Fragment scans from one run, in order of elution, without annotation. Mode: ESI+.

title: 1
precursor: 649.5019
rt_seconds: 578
mzs: [101.094, 133.090, 145.885, 183.064, 219.929, 266.820, 268.270, 299.373, 307.214, 309.823, 312.146, 393.252, 446.737, 484.357, 536.669, 544.393, 643.427, 647.437, 647.474, 647.484, 647.514, 649.496]
intensities: [10, 11, 11, 11, 10, 13, 11, 12, 12, 10, 13, 11, 12, 10, 12, 11, 13, 15, 10, 10, 17, 100]

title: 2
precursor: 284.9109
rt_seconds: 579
mzs: [82.940, 90.977, 123.062, 147.093, 169.127, 170.059, 202.134, 202.867, 207.174, 216.921, 229.112, 231.901, 234.898, 235.810, 242.881, 261.895, 263.889, 268.902, 269.924, 279.917, 280.906, 283.043]
intensities: [47, 59, 42, 49, 45, 46, 48, 39, 40, 43, 49, 39, 39, 43, 47, 100, 47, 37, 36, 45, 40, 45]

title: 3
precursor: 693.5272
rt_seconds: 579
mzs: [141.862, 162.992, 190.902, 191.905, 205.116, 236.975, 282.825, 284.814, 308.882, 352.897, 370.801, 379.972, 409.251, 415.889, 480.811, 522.292, 558.622, 606.813, 607.381, 637.761, 691.455, 693.527]
intensities: [20, 18, 29, 17, 20, 20, 16, 23, 24, 21, 19, 20, 21, 20, 21, 17, 17, 18, 21, 27, 45, 100]

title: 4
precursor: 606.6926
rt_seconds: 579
mzs: [107.965, 132.982, 160.003, 168.038, 181.950, 184.882, 190.900, 216.926, 235.771, 265.247, 267.096, 272.792, 366.146, 394.853, 397.908, 424.753, 469.337, 478.751, 543.132, 567.709, 575.489, 606.694]
intensities: [13, 17, 10, 11, 9, 12, 12, 12, 13, 11, 10, 14, 11, 12, 12, 13, 12, 12, 11, 11, 11, 100]

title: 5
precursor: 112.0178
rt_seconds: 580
mzs: [97.007, 103.945, 109.021]
intensities: [100, 88, 94]

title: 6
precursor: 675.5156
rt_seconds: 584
mzs: [80.946, 133.092, 151.051, 185.948, 190.898, 243.185, 249.937, 348.856, 355.290, 361.844, 420.780, 436.726, 627.963, 628.546, 657.442, 672.208, 672.532, 672.697, 673.301, 673.486, 673.868, 675.525]
intensities: [30, 22, 26, 22, 27, 19, 24, 26, 22, 19, 20, 22, 20, 25, 20, 28, 20, 21, 22, 54, 27, 100]

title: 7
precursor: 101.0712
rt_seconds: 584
mzs: [85.594, 101.071]
intensities: [47, 100]

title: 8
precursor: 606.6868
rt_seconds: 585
mzs: [170.010, 180.895, 181.958, 233.028, 241.013, 263.237, 263.960, 300.798, 329.956, 341.135, 355.414, 382.137, 406.824, 442.888, 495.573, 498.072, 535.629, 537.305, 567.301, 603.419, 604.406, 606.690]
intensities: [14, 16, 26, 16, 13, 17, 13, 16, 13, 15, 14, 20, 18, 15, 18, 13, 20, 14, 13, 21, 15, 100]

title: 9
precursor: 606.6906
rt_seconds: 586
mzs: [107.970, 184.888, 216.920, 267.015, 298.341, 352.799, 354.407, 355.234, 373.075, 379.294, 388.024, 434.660, 437.874, 442.775, 445.352, 448.807, 517.722, 546.653, 595.917, 603.419, 603.451, 606.690]
intensities: [15, 13, 15, 16, 15, 14, 16, 14, 12, 12, 14, 12, 14, 12, 14, 12, 14, 13, 12, 15, 13, 100]

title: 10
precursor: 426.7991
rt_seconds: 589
mzs: [90.974, 102.062, 184.887, 190.903, 190.936, 193.013, 216.917, 252.877, 260.005, 310.830, 315.955, 317.189, 331.021, 425.129, 425.199, 425.288]
intensities: [60, 87, 100, 45, 82, 10, 62, 39, 56, 40, 35, 48, 84, 60, 69, 86]

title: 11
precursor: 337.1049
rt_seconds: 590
mzs: [89.058, 158.966, 167.924, 168.040, 183.104, 188.909, 190.894, 203.050, 208.914, 224.906, 231.084, 252.874, 256.156, 266.112, 270.868, 284.090, 293.124, 335.252]
intensities: [75, 78, 100, 52, 21, 43, 87, 51, 90, 25, 93, 72, 91, 55, 45, 72, 60, 66]

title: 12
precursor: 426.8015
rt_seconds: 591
mzs: [87.979, 90.975, 121.137, 121.163, 184.885, 186.971, 223.106, 226.953, 242.865, 244.846, 247.090, 256.956, 261.951, 275.867, 310.830, 324.317, 327.821, 359.036, 402.233, 408.345, 425.215, 425.284]
intensities: [57, 100, 31, 26, 47, 52, 40, 37, 48, 28, 46, 27, 44, 51, 33, 53, 31, 44, 43, 28, 100, 62]

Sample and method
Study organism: Homo sapiens
Acquired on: maXis
Method: UPLC-Q-TOF maXis positive mode
Material: personal beauty product
Data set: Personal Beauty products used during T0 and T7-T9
